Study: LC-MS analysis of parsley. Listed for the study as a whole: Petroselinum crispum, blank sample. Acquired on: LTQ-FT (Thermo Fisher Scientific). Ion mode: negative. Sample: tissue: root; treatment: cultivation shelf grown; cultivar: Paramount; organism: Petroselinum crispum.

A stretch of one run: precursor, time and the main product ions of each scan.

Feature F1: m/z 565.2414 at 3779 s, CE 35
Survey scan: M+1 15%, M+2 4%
254.125 : 9, 269.117 : 12, 272.054 : 12, 273.062 : 11, 306.141 : 100, 307.188 : 77, 469.486 : 24, 503.287 : 25, 521.333 : 10, 547.438 : 22

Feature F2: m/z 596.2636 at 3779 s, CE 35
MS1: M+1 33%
178.964 : 6, 254.046 : 35, 272.163 : 59, 435.293 : 10, 546.194 : 12, 564.252 : 100, 578.193 : 12

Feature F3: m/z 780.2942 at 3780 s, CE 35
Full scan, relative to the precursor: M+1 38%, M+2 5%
417.298 : 20, 442.243 : 27, 452.152 : 20, 486.232 : 57, 504.180 : 100, 702.405 : 20, 728.375 : 24, 736.443 : 42, 746.457 : 28, 762.250 : 77

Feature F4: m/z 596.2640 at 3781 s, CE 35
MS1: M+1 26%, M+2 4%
179.060 : 6, 254.060 : 29, 272.093 : 56, 323.304 : 8, 435.269 : 9, 546.297 : 16, 564.351 : 100, 578.292 : 14

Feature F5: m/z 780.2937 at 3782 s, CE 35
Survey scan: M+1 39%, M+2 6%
254.152 : 20, 417.191 : 21, 442.185 : 17, 486.259 : 67, 504.191 : 100, 617.353 : 17, 728.409 : 26, 736.412 : 32, 746.503 : 27, 762.321 : 74

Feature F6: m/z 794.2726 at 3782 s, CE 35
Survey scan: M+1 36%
323.196 : 8, 341.226 : 7, 452.194 : 8, 470.188 : 6, 486.316 : 6, 504.269 : 21, 665.281 : 18, 732.435 : 6, 750.339 : 100, 776.217 : 43

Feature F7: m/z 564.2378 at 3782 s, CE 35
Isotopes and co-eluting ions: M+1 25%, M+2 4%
271.144 : 12, 272.137 : 10, 306.113 : 100, 307.194 : 51, 469.289 : 30, 485.199 : 7, 503.233 : 22, 521.248 : 16, 529.114 : 8, 547.230 : 15

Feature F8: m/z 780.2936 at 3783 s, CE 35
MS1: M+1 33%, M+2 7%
254.142 : 27, 417.284 : 16, 442.222 : 23, 486.189 : 82, 504.272 : 100, 617.395 : 27, 728.345 : 25, 736.403 : 47, 746.336 : 37, 762.288 : 70

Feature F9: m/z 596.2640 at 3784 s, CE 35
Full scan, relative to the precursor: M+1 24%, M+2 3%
178.946 : 5, 210.103 : 5, 254.105 : 36, 272.126 : 60, 323.349 : 4, 435.275 : 13, 546.226 : 18, 564.323 : 100, 578.183 : 15

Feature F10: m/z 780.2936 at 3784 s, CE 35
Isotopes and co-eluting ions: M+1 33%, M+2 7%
417.218 : 25, 486.224 : 63, 487.258 : 21, 504.238 : 100, 505.312 : 36, 736.427 : 43, 746.399 : 23, 747.370 : 20, 762.321 : 59, 763.326 : 42

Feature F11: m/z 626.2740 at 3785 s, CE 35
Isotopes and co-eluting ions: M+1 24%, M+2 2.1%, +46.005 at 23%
254.178 : 11, 272.101 : 40, 353.316 : 100, 563.171 : 6, 594.298 : 6, 607.978 : 13

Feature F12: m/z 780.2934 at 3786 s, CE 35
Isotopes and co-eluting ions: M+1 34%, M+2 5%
254.120 : 20, 417.002 : 19, 442.170 : 21, 452.224 : 16, 486.190 : 55, 504.310 : 100, 728.368 : 20, 736.321 : 35, 746.370 : 25, 762.358 : 47

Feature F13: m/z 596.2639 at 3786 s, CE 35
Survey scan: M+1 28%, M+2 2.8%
178.998 : 5, 210.149 : 6, 254.122 : 31, 272.095 : 60, 323.271 : 7, 435.223 : 10, 546.247 : 16, 564.261 : 100, 578.348 : 12

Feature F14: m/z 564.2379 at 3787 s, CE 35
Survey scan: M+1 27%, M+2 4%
254.231 : 12, 269.068 : 12, 270.173 : 24, 272.172 : 17, 288.191 : 4, 306.161 : 100, 546.200 : 10

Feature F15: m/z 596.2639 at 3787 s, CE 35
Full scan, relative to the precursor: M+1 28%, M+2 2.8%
254.190 : 27, 272.096 : 64, 273.138 : 8, 323.184 : 6, 435.328 : 5, 546.238 : 12, 564.285 : 100, 565.328 : 36, 578.177 : 11, 579.189 : 7

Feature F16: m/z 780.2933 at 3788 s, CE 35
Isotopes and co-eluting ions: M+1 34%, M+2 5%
254.069 : 24, 417.163 : 19, 442.227 : 24, 486.252 : 75, 504.270 : 100, 651.213 : 19, 728.421 : 27, 736.349 : 36, 746.380 : 36, 762.299 : 68

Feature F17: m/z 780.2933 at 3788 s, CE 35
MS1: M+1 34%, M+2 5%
442.318 : 20, 486.191 : 60, 487.326 : 20, 504.268 : 100, 505.265 : 31, 736.394 : 35, 737.339 : 26, 746.376 : 20, 762.283 : 47, 763.415 : 45

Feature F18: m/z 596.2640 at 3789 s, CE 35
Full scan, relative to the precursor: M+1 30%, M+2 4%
179.094 : 4, 254.119 : 26, 272.088 : 54, 323.340 : 5, 435.242 : 10, 546.264 : 16, 564.267 : 100, 578.311 : 14

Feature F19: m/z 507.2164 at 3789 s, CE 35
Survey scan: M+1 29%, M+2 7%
171.050 : 6, 249.131 : 100, 291.353 : 7, 386.209 : 4, 460.398 : 6, 461.296 : 5, 489.285 : 5

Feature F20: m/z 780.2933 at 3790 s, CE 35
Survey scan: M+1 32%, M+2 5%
417.233 : 21, 442.197 : 17, 486.265 : 59, 504.319 : 100, 617.371 : 22, 702.334 : 16, 728.317 : 20, 736.353 : 49, 746.372 : 36, 762.298 : 59

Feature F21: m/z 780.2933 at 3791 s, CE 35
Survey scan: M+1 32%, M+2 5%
442.235 : 20, 486.186 : 65, 504.218 : 100, 505.254 : 21, 617.331 : 18, 728.301 : 23, 736.318 : 42, 746.309 : 31, 762.289 : 58, 763.289 : 34

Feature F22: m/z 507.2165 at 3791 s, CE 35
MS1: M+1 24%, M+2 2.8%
170.854 : 5, 231.139 : 6, 249.042 : 100, 291.217 : 8, 386.250 : 4, 489.377 : 4

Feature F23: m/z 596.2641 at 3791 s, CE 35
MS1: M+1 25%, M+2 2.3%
179.059 : 5, 210.040 : 5, 254.154 : 30, 272.153 : 57, 322.274 : 5, 323.308 : 6, 435.283 : 8, 546.312 : 16, 564.261 : 100, 578.179 : 13

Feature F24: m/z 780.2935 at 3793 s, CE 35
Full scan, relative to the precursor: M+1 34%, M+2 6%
254.052 : 16, 417.271 : 19, 442.212 : 21, 486.183 : 62, 504.277 : 100, 617.291 : 18, 728.390 : 17, 736.446 : 37, 746.404 : 36, 762.277 : 64

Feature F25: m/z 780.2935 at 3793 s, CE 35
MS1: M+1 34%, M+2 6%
417.237 : 21, 442.229 : 20, 486.204 : 62, 504.222 : 100, 505.227 : 20, 728.423 : 20, 736.348 : 37, 746.372 : 30, 762.280 : 58, 763.293 : 32

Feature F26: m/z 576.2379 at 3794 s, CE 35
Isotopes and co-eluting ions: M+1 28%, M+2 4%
254.167 : 100, 272.103 : 80, 413.319 : 21, 426.380 : 30, 447.178 : 25, 498.308 : 37, 524.262 : 35, 532.091 : 21, 542.239 : 23, 558.325 : 84

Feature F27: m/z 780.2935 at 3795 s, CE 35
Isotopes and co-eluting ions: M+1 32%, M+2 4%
254.051 : 20, 417.308 : 19, 486.245 : 68, 504.264 : 100, 617.336 : 18, 651.453 : 18, 728.304 : 25, 736.422 : 37, 746.386 : 26, 762.244 : 65

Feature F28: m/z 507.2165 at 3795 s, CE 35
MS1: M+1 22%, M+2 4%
231.181 : 6, 249.121 : 100, 291.234 : 7

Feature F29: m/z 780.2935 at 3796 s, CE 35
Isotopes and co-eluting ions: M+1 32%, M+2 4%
442.202 : 21, 486.214 : 67, 487.290 : 28, 504.228 : 100, 505.348 : 41, 736.349 : 33, 737.355 : 29, 747.387 : 27, 762.337 : 40, 763.334 : 61

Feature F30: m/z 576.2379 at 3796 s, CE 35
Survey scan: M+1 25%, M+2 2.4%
254.097 : 61, 272.050 : 100, 288.170 : 27, 344.358 : 21, 426.411 : 19, 447.197 : 27, 498.478 : 18, 532.222 : 25, 542.278 : 22, 558.277 : 83

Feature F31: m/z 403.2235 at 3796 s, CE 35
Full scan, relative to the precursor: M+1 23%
120.059 : 62, 205.108 : 93, 207.177 : 66, 231.052 : 61, 249.102 : 35, 256.216 : 55, 273.233 : 48, 324.350 : 33, 359.300 : 100, 385.378 : 61

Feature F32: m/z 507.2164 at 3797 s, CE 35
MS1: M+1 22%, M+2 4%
170.984 : 5, 230.966 : 6, 249.003 : 100, 291.186 : 6

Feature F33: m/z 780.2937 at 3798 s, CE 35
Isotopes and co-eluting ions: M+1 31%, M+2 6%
417.265 : 18, 442.271 : 18, 452.277 : 14, 486.216 : 62, 504.214 : 100, 617.461 : 16, 728.396 : 22, 736.523 : 30, 746.474 : 30, 762.277 : 64

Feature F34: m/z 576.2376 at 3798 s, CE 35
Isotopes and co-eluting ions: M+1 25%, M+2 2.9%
254.153 : 85, 272.184 : 76, 288.050 : 26, 447.204 : 25, 480.230 : 19, 498.405 : 40, 524.342 : 25, 532.276 : 24, 542.280 : 33, 558.257 : 100

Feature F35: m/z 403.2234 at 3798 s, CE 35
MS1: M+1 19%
119.984 : 74, 191.182 : 39, 205.083 : 99, 207.098 : 60, 231.183 : 56, 249.166 : 45, 256.323 : 66, 273.184 : 47, 359.347 : 100, 385.321 : 89

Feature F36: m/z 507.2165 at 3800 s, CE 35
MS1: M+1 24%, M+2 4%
231.079 : 6, 249.062 : 100, 291.274 : 9, 378.251 : 6, 489.173 : 8

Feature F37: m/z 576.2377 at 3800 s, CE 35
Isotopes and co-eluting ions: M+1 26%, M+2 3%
254.029 : 84, 272.143 : 60, 288.157 : 21, 413.274 : 18, 447.219 : 18, 498.236 : 20, 524.392 : 23, 532.357 : 24, 542.309 : 16, 558.250 : 100

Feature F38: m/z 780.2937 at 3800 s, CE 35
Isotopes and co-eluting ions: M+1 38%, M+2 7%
254.138 : 20, 417.283 : 13, 442.208 : 25, 486.260 : 52, 504.236 : 100, 617.473 : 13, 728.299 : 22, 736.401 : 33, 746.414 : 26, 762.411 : 49

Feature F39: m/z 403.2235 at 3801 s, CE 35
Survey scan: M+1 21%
119.975 : 62, 205.137 : 90, 207.113 : 50, 231.231 : 40, 249.180 : 41, 256.208 : 47, 273.197 : 48, 324.327 : 43, 359.287 : 100, 385.186 : 69

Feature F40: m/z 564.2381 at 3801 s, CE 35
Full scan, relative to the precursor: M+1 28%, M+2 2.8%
179.099 : 9, 210.210 : 9, 254.165 : 49, 269.109 : 28, 270.137 : 41, 272.095 : 83, 306.223 : 100, 431.517 : 8, 435.235 : 9, 546.200 : 32

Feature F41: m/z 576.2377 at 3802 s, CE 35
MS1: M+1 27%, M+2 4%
254.138 : 100, 272.169 : 59, 288.081 : 22, 413.320 : 31, 447.332 : 21, 498.264 : 54, 524.312 : 41, 532.184 : 35, 542.257 : 43, 558.277 : 94

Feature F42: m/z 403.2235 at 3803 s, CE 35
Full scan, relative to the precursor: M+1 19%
120.039 : 64, 205.116 : 100, 207.157 : 52, 231.142 : 47, 256.186 : 51, 273.187 : 47, 324.356 : 38, 341.262 : 36, 359.379 : 89, 385.191 : 57

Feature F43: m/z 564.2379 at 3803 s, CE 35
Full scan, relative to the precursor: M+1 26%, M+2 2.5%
179.033 : 6, 210.053 : 6, 254.077 : 39, 269.120 : 20, 270.189 : 26, 272.159 : 47, 291.210 : 9, 306.142 : 100, 432.212 : 12, 546.287 : 18

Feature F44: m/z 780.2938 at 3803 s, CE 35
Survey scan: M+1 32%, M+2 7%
417.104 : 26, 442.283 : 27, 486.195 : 67, 504.277 : 100, 617.376 : 17, 702.306 : 17, 728.439 : 18, 736.387 : 46, 746.343 : 39, 762.341 : 81

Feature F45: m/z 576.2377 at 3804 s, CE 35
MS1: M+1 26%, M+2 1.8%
254.013 : 100, 272.095 : 71, 288.068 : 33, 344.227 : 23, 498.409 : 37, 514.247 : 17, 524.284 : 27, 532.451 : 23, 542.535 : 34, 558.423 : 89

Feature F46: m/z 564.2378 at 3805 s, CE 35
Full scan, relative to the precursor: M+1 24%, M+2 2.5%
210.108 : 6, 254.139 : 37, 269.088 : 20, 270.219 : 33, 272.067 : 44, 288.052 : 8, 291.225 : 12, 306.122 : 100, 435.316 : 8, 546.245 : 20

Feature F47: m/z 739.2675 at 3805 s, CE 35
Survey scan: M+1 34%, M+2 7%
325.157 : 17, 359.222 : 15, 369.278 : 13, 403.220 : 56, 429.161 : 11, 447.251 : 100, 687.405 : 8, 695.408 : 11, 705.273 : 9, 721.244 : 54

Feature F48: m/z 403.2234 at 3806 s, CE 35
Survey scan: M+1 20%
120.038 : 60, 205.108 : 93, 207.054 : 47, 231.082 : 45, 249.139 : 31, 256.111 : 48, 273.227 : 39, 324.318 : 31, 359.333 : 76, 385.282 : 100

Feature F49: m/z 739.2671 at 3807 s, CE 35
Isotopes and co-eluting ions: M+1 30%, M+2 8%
231.028 : 8, 325.186 : 13, 359.214 : 13, 369.260 : 8, 403.208 : 54, 429.167 : 10, 447.200 : 100, 489.158 : 8, 695.490 : 20, 721.242 : 58

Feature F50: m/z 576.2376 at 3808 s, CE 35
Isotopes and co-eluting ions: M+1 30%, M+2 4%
254.087 : 77, 272.113 : 95, 354.199 : 18, 369.369 : 22, 480.400 : 17, 498.175 : 55, 524.510 : 18, 532.262 : 36, 542.225 : 43, 558.235 : 100

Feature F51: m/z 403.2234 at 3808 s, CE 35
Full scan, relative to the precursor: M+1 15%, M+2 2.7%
120.007 : 65, 191.052 : 46, 205.165 : 72, 207.131 : 47, 231.053 : 62, 256.170 : 46, 273.158 : 35, 341.247 : 42, 359.348 : 100, 385.310 : 92

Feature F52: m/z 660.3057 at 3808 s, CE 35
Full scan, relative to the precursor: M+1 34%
254.151 : 8, 272.239 : 6, 288.135 : 6, 306.076 : 100

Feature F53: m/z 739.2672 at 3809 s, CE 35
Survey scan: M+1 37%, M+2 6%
291.272 : 8, 325.233 : 15, 359.249 : 16, 369.285 : 10, 385.192 : 9, 403.272 : 58, 429.230 : 12, 447.252 : 100, 695.405 : 24, 721.225 : 60

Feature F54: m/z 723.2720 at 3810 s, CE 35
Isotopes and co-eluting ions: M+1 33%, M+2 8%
351.152 : 6, 359.231 : 13, 369.263 : 14, 385.227 : 16, 403.182 : 100, 447.206 : 22, 560.318 : 19, 678.374 : 14, 679.414 : 20, 705.259 : 14

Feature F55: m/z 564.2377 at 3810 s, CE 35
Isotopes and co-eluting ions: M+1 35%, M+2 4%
254.072 : 21, 269.113 : 20, 270.152 : 25, 272.214 : 30, 288.159 : 6, 291.208 : 6, 306.206 : 100, 520.034 : 9, 545.861 : 13, 546.530 : 6

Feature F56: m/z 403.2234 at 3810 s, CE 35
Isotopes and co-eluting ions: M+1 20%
119.923 : 40, 205.084 : 71, 207.128 : 39, 221.117 : 30, 231.125 : 25, 249.170 : 49, 273.260 : 30, 298.146 : 26, 359.251 : 77, 385.288 : 100

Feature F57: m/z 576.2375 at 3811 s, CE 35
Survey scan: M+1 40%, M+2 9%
254.185 : 56, 272.089 : 38, 372.319 : 31, 498.322 : 62, 499.470 : 61, 514.153 : 25, 532.292 : 53, 542.175 : 33, 557.362 : 23, 558.404 : 100

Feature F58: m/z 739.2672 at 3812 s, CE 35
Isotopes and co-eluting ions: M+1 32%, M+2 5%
231.089 : 11, 325.138 : 25, 359.253 : 19, 369.214 : 19, 385.199 : 16, 403.183 : 77, 447.159 : 100, 677.495 : 11, 695.403 : 48, 721.224 : 74

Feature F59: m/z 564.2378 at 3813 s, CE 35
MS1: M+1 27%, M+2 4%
254.087 : 22, 269.117 : 27, 270.021 : 34, 272.026 : 27, 288.242 : 7, 306.082 : 100, 432.301 : 9, 435.424 : 5, 520.316 : 8, 546.193 : 19

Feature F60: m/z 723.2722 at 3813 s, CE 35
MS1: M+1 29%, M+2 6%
359.217 : 14, 369.221 : 12, 385.285 : 15, 403.206 : 100, 404.290 : 23, 447.125 : 25, 679.316 : 21, 680.362 : 7, 705.232 : 13, 706.263 : 5
